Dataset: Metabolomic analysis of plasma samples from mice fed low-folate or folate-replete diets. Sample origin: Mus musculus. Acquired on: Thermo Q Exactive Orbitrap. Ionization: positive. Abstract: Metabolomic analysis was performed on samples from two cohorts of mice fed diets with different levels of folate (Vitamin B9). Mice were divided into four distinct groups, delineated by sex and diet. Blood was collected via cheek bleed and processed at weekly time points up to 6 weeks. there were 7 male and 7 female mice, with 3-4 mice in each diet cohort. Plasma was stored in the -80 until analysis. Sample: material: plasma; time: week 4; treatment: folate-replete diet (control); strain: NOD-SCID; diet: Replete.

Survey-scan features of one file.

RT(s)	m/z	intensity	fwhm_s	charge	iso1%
13	85.076	1.4e6	7	-	-
14	112.087	1.1e6	13	-	-
16	146.980	1.8e6	10	-	-
27	149.023	1.7e6	15	-	-
28	146.980	2.0e6	15	-	-
46	124.087	4.7e6	23	-	-
46	85.076	1.5e6	5	-	-
57	85.076	1.3e6	6	-	-
62	124.087	2.4e6	9	-	-
62	146.980	2.3e6	38	-	-
64	149.023	1.7e6	11	-	-
69	149.023	1.8e6	13	-	-
74	124.087	3.1e6	15	-	-
80	146.980	2.4e6	24	-	-
86	171.113	2.7e6	24	-	-
91	902.393	8.5e6	9	1	61
91	627.534	4.2e6	8	1	47
91	904.589	3.7e6	9	1	56
92	885.366	9.1e6	9	1	55
92	869.370	2.9e6	9	1	55
92	887.562	1.7e6	7	1	46
92	701.509	1.3e6	9	2	84
92	672.488	1.3e6	9	2	79
92	731.031	1.1e6	9	2	61
93	89.618	6.6e6	8	-	-
93	86.951	5.8e6	6	-	-
93	665.499	2.7e6	9	2	72
93	89.616	1.8e6	7	-	-
93	86.950	1.5e6	6	-	-
93	614.446	1.2e6	7	2	53
93	643.467	1.1e6	9	2	67
93	752.560	1.1e6	8	2	70
93	764.519	1.1e6	12	1	45
94	578.436	3.2e6	8	2	59
94	607.458	3.0e6	9	2	76
94	636.477	2.9e6	9	2	77
94	694.519	2.2e6	9	2	89
94	549.416	1.8e6	10	2	79
94	723.540	1.6e6	8	2	82
96	830.568	5.5e6	14	1	63
96	125.000	2.7e6	7	-	-
96	854.567	2.5e6	13	1	46
96	149.023	2.0e6	14	-	-
96	820.583	2.0e6	16	1	57
96	730.535	1.6e6	14	1	40
96	770.566	1.3e6	18	-	-
97	758.567	2.7e8	20	1	47
97	806.567	1.5e8	15	1	51
97	782.567	1.5e8	18	1	50
97	784.581	7.9e7	17	1	44
97	834.599	4.3e7	20	1	51
97	832.583	2.1e7	15	1	52
97	84.284	1.4e7	15	-	-
97	780.551	1.2e7	15	1	55
97	756.552	1.2e7	16	1	46
97	86.951	7.5e6	7	-	-
97	84.396	6.4e6	18	-	-
97	804.552	4.9e6	15	1	49
97	772.583	4.3e6	21	-	-
97	89.729	3.8e6	14	-	-
97	87.063	3.7e6	16	-	-
97	84.283	3.2e6	15	-	-
97	87.175	3.0e6	18	-	-
97	92.732	1.9e6	18	-	-
97	733.556	1.6e6	18	-	-
97	87.287	1.5e6	17	-	-
97	89.842	1.5e6	17	-	-
97	768.551	1.3e6	10	-	-
97	792.588	1.3e6	16	1	59
97	520.394	1.2e6	15	2	85
97	860.612	1.0e6	11	1	41
98	796.583	2.3e6	17	1	65
98	766.572	1.1e6	15	-	-
99	310.310	1.5e6	16	1	32
100	125.000	3.7e6	8	-	-
100	732.552	3.0e6	20	-	-
100	281.266	2.9e6	17	-	-
100	773.586	2.0e6	21	1	50
100	794.603	1.9e6	18	1	54
100	758.495	1.8e6	14	-	-
100	84.395	1.4e6	23	-	-
100	312.326	1.3e6	15	-	-
100	798.597	1.2e6	21	1	51
101	760.580	7.3e7	22	1	40
101	810.599	7.2e7	21	1	49
101	90.066	3.4e6	20	-	-
101	744.552	1.7e6	14	1	49
102	786.598	1.2e8	23	1	45
102	282.279	4.2e7	14	1	17
102	837.613	2.6e6	21	-	-
102	263.237	2.6e6	10	1	21
102	256.263	2.0e6	14	-	-
102	768.587	1.9e6	17	1	45
102	90.177	1.6e6	20	-	-
102	315.174	1.4e6	10	-	-
102	800.614	1.2e6	20	1	53
102	87.398	1.1e6	31	-	-
102	279.232	1.1e6	18	-	-
104	393.285	4.2e7	14	1	20
104	376.259	2.7e7	15	1	23
104	280.263	1.5e7	13	-	-
104	87.399	6.1e6	18	-	-
104	703.573	5.8e6	24	1	53
104	734.568	3.7e6	21	1	47
104	87.511	2.7e6	20	-	-
104	84.508	2.5e6	16	-	-
104	701.557	1.8e6	18	1	48
104	84.620	1.2e6	15	-	-
104	813.680	1.2e6	37	1	41
104	811.665	1.1e6	17	-	-
105	550.388	2.8e6	18	1	32
105	219.195	1.8e6	9	1	24
106	585.270	2.5e6	11	1	40
107	239.164	3.6e6	10	1	14
108	568.339	7.3e7	22	1	34
108	280.136	5.1e6	16	1	18
108	426.357	1.5e6	20	1	25
108	572.371	1.1e6	14	1	38
108	552.403	1.1e6	15	-	-
109	524.371	1.6e8	25	1	29
109	544.340	1.1e8	22	1	32
109	184.073	2.4e7	32	1	6
109	546.357	2.1e7	23	1	35
109	548.373	3.9e6	23	1	30
109	526.292	2.7e6	20	1	35
109	511.359	1.6e6	21	-	-
110	522.356	1.1e8	24	1	29
110	542.323	4.8e6	24	-	-
110	228.196	1.9e6	22	-	-
110	538.387	1.7e6	22	1	36
110	571.360	1.6e6	15	-	-
110	520.307	1.6e6	22	-	-
110	163.075	1.3e6	11	-	-
112	191.164	9.9e7	9	1	11
112	115.112	2.5e7	8	1	8
112	173.154	6.6e6	9	1	13
112	208.191	2.9e6	10	1	17
112	502.293	2.7e6	21	1	36
112	156.138	2.3e6	9	-	-
112	100.076	1.8e6	9	-	-
113	117.091	3.7e6	9	-	-
113	237.148	2.4e6	13	1	18
113	508.339	1.5e6	21	1	29
113	478.327	1.1e6	8	1	39
113	520.372	1.1e6	16	-	-
114	482.324	3.5e6	22	-	-
114	454.293	2.2e6	22	-	-
114	543.328	1.8e6	22	-	-
114	424.342	1.2e6	18	-	-
115	496.339	3.9e8	22	1	27
115	520.340	3.3e8	23	1	30
115	518.323	5.7e6	28	1	32
115	510.355	5.2e6	23	-	-
115	478.292	2.8e6	20	-	-
115	482.360	1.6e6	23	-	-
115	296.131	1.4e6	10	-	-
115	84.508	1.3e6	14	-	-
116	494.324	1.2e7	21	1	24
116	991.670	1.7e6	16	-	-
116	400.342	1.5e6	18	-	-
116	251.185	1.3e6	8	-	-
117	496.377	2.1e6	22	-	-
117	520.380	1.6e6	23	-	-
117	255.159	1.1e6	8	-	-
119	370.295	1.3e6	14	-	-
120	468.308	2.1e6	17	1	30
120	269.099	1.5e6	23	-	-
121	512.334	1.7e6	16	-	-
121	347.222	1.1e6	14	1	39
122	149.117	2.6e7	7	1	8
122	131.107	4.9e6	5	-	-
122	125.000	2.7e6	8	-	-
122	166.144	1.2e6	6	-	-
122	179.128	1.1e6	7	-	-
123	388.253	1.7e6	8	1	19
124	226.180	4.7e7	7	1	13
124	244.190	1.7e7	8	1	12
124	198.185	2.5e6	8	-	-
124	180.175	2.4e6	8	-	-
125	73.065	3.6e7	7	1	6
125	130.086	9.9e6	3	1	8
125	200.128	1.7e6	7	-	-
125	193.143	1.7e6	6	-	-
125	135.059	1.4e6	7	-	-
125	135.095	1.4e6	6	-	-
125	208.170	1.3e6	7	-	-
125	343.295	1.1e6	13	-	-
127	152.128	1.4e7	5	1	6
127	344.227	2.2e6	7	1	15
127	311.222	1.4e6	6	-	-
127	533.325	1.3e6	9	1	36
127	428.301	1.2e6	6	-	-
127	480.278	1.1e6	7	-	-
127	277.181	1.1e6	5	-	-
128	135.102	4.6e8	7	1	6
128	89.060	6.4e7	7	1	4
128	117.091	3.1e7	8	1	6
128	114.091	2.6e7	7	1	7
128	312.218	5.0e6	7	1	14
128	91.075	1.4e6	7	-	-
128	516.299	1.1e6	7	-	-
129	73.065	3.9e7	5	1	5
129	283.175	5.4e6	7	1	13
129	300.201	5.0e6	6	1	14
129	230.175	1.3e6	6	-	-
130	302.196	2.0e8	6	1	15
130	248.222	1.3e7	9	1	14
130	212.164	4.2e6	6	1	18
130	346.222	2.9e6	8	-	-
130	265.164	1.8e6	6	-	-
130	102.091	1.2e6	6	-	-
130	314.232	1.2e6	8	1	24
131	239.149	4.2e7	6	1	11
131	256.175	5.2e6	5	-	-
131	833.423	4.9e6	14	3	126
131	310.201	2.6e6	6	1	23
131	172.060	2.5e6	13	-	-
131	222.058	2.5e6	5	1	10
131	198.149	2.0e6	5	-	-
131	426.321	2.0e6	5	1	26
131	133.086	1.7e6	12	-	-
131	177.112	1.1e6	8	-	-
131	200.092	1.1e6	10	-	-
131	288.217	1.1e6	5	-	-
132	218.102	1.6e7	12	1	10
132	827.748	1.1e7	15	3	136
132	130.050	6.3e6	7	1	4
132	402.212	1.3e6	7	1	23
137	144.982	4.5e6	22	-	-
137	130.050	3.1e6	12	-	-
137	247.166	2.7e6	21	-	-
138	195.123	1.5e7	15	1	8
138	125.071	2.5e6	5	-	-
144	246.206	6.8e6	21	-	-
144	84.284	1.4e6	12	-	-
144	260.185	1.4e6	33	1	16
149	125.071	2.7e6	11	-	-
150	181.026	1.2e6	9	-	-
151	138.091	1.3e6	12	-	-
157	124.087	4.6e6	14	-	-
157	114.091	1.8e6	14	-	-
157	226.180	1.4e6	12	1	16
158	151.097	7.2e6	15	1	7
162	194.081	4.8e6	28	-	-
162	125.071	2.7e6	20	-	-
164	158.045	1.3e6	33	-	-
166	162.076	1.1e6	33	-	-
171	202.180	1.1e8	19	1	12
171	204.087	3.5e6	33	1	9
172	130.065	1.3e6	31	-	-
172	175.087	1.1e6	29	-	-
172	118.086	1.1e6	52	-	-
177	124.059	1.4e6	5	-	-
180	180.066	1.2e6	17	1	9
181	123.055	5.0e7	11	1	7
182	171.113	2.8e6	61	-	-
183	136.039	3.1e6	11	1	7
184	154.050	3.3e6	11	1	8
184	190.050	1.1e6	15	1	12
188	246.170	4.1e6	24	-	-
189	247.108	2.2e6	18	1	16
191	153.066	1.5e7	18	1	8
193	148.097	1.3e6	6	-	-
196	146.980	3.4e6	96	-	-
196	171.113	2.7e6	26	-	-
196	125.071	2.5e6	27	-	-
196	148.097	1.9e6	8	1	7
196	170.118	1.8e6	29	1	12
197	130.086	3.9e6	14	1	7
211	125.071	2.3e6	6	-	-
211	116.071	2.2e6	13	1	6
212	134.081	6.2e6	13	1	6
212	106.086	1.7e6	13	1	4
213	154.061	1.9e6	18	1	7
219	124.087	5.4e6	5	-	-
219	85.076	1.2e6	5	-	-
220	232.154	2.0e7	26	1	12
227	124.087	2.5e6	6	-	-
230	168.066	1.8e6	14	1	10
231	150.055	1.5e6	14	-	-
235	124.087	3.0e6	10	-	-
235	85.076	1.5e6	5	-	-
235	112.087	1.2e6	169	-	-
236	134.060	1.2e6	5	-	-
238	137.046	1.3e6	8	-	-
243	146.980	3.2e6	20	-	-
243	137.046	1.3e6	9	1	7
244	134.060	7.7e6	12	1	8
249	124.087	3.7e6	18	-	-
250	85.076	1.2e6	6	-	-
258	124.087	2.9e6	5	-	-
261	114.055	3.9e6	20	1	6
262	139.050	8.7e6	14	1	6
262	84.044	1.4e6	8	-	-
262	126.066	1.1e6	19	1	6
265	85.076	1.2e6	4	-	-
267	124.087	3.3e6	11	-	-
268	84.044	1.8e6	6	-	-
270	125.071	2.6e6	60	-	-
271	230.140	1.5e6	290	-	-
273	114.055	1.7e6	6	-	-
274	220.118	9.5e6	32	-	-
276	130.086	6.8e6	27	1	7
277	176.092	9.7e7	25	1	8
277	130.050	1.7e7	25	1	5
277	124.087	3.0e6	8	-	-
277	84.044	2.8e6	11	-	-
277	159.065	1.9e6	24	1	10
279	258.170	8.9e6	13	1	14
279	219.142	2.2e6	24	-	-
282	114.066	6.5e7	14	1	4
282	117.085	3.0e7	14	1	4
282	218.139	2.1e7	24	-	-
282	124.087	3.6e6	24	-	-
282	84.044	2.6e6	7	1	7
283	166.072	2.1e6	16	1	7
286	125.071	2.6e6	16	-	-
289	226.082	2.5e6	17	1	12
292	162.076	3.5e6	18	-	-
294	128.101	1.7e6	6	-	-
295	125.071	2.5e6	15	-	-
295	229.155	1.3e6	25	1	12
295	118.065	1.2e6	7	-	-
296	121.084	5.0e6	7	-	-
298	103.054	1.5e6	7	-	-
302	166.086	1.0e8	19	1	10
302	120.081	9.3e7	19	1	7
302	212.095	7.3e7	194	1	7
302	176.113	5.3e7	19	-	-
302	129.105	4.8e7	19	-	-
302	114.066	3.4e6	11	-	-
302	118.065	2.0e6	14	1	9
302	111.081	1.8e6	19	-	-
302	149.060	1.6e6	17	1	12
302	103.054	1.6e6	8	1	9
302	131.049	1.5e6	19	1	12
303	175.110	3.9e6	19	-	-
303	128.101	3.6e6	17	-	-
305	882.774	1.1e6	21	3	141
306	121.084	4.9e6	12	-	-
309	171.113	2.6e6	103	-	-
311	834.426	1.7e6	46	-	-
311	120.102	1.1e6	12	-	-
318	125.071	2.4e6	23	-	-
318	835.073	1.3e6	37	1	66
321	124.087	4.8e6	32	-	-
321	835.409	2.0e6	23	1	20
321	835.743	1.5e6	33	-	-
324	112.051	6.7e6	15	1	4
324	171.113	2.7e6	5	-	-
325	430.302	1.5e6	38	1	23
328	86.096	5.5e6	6	-	-
336	86.096	2.9e7	7	1	4
336	247.166	1.9e6	343	-	-
337	262.165	1.6e6	22	-	-
337	102.066	1.2e6	9	1	5
340	132.102	7.1e7	8	-	-
342	209.092	1.9e6	17	1	10
345	132.102	8.4e7	5	1	7
345	139.119	1.8e7	12	-	-
346	86.096	3.8e7	10	1	0
346	76.076	1.5e7	6	-	-
346	92.110	7.1e6	17	-	-
346	87.100	2.1e6	14	-	-
346	871.445	1.8e6	13	3	127
353	76.076	3.0e7	7	1	3
353	151.144	2.8e6	13	1	6
354	125.071	2.1e6	54	-	-
355	835.409	1.5e6	35	3	80
358	204.123	3.0e8	17	1	10
358	85.028	2.5e6	16	-	-
358	144.102	1.2e6	36	1	7
359	202.119	2.5e6	20	1	11
359	145.050	1.5e6	19	1	10
360	204.131	1.4e6	21	-	-
362	162.076	1.2e7	16	1	6
362	116.071	1.1e6	15	-	-
363	130.050	2.4e6	16	1	6
365	86.096	4.1e7	11	1	5
365	124.087	3.6e6	39	-	-
366	193.155	1.4e6	15	1	13
366	872.448	1.3e6	14	-	-
367	118.120	1.2e6	6	-	-
368	132.102	7.7e7	16	1	7
368	139.119	2.2e7	15	-	-
369	86.096	4.1e7	11	1	6
369	92.110	1.2e7	15	-	-
370	137.046	2.3e7	16	-	-
370	307.044	1.8e6	16	-	-
370	118.053	1.4e6	7	-	-
370	118.080	1.2e6	7	-	-
370	118.093	1.1e6	6	-	-
372	291.070	4.1e6	15	1	11
372	269.088	3.3e6	18	1	14
373	118.086	4.4e8	15	1	0
373	119.090	2.6e7	14	1	2
374	235.165	2.5e6	11	1	14
375	118.082	3.1e6	13	-	-
375	118.090	3.0e6	14	1	9
375	104.053	2.7e6	5	-	-
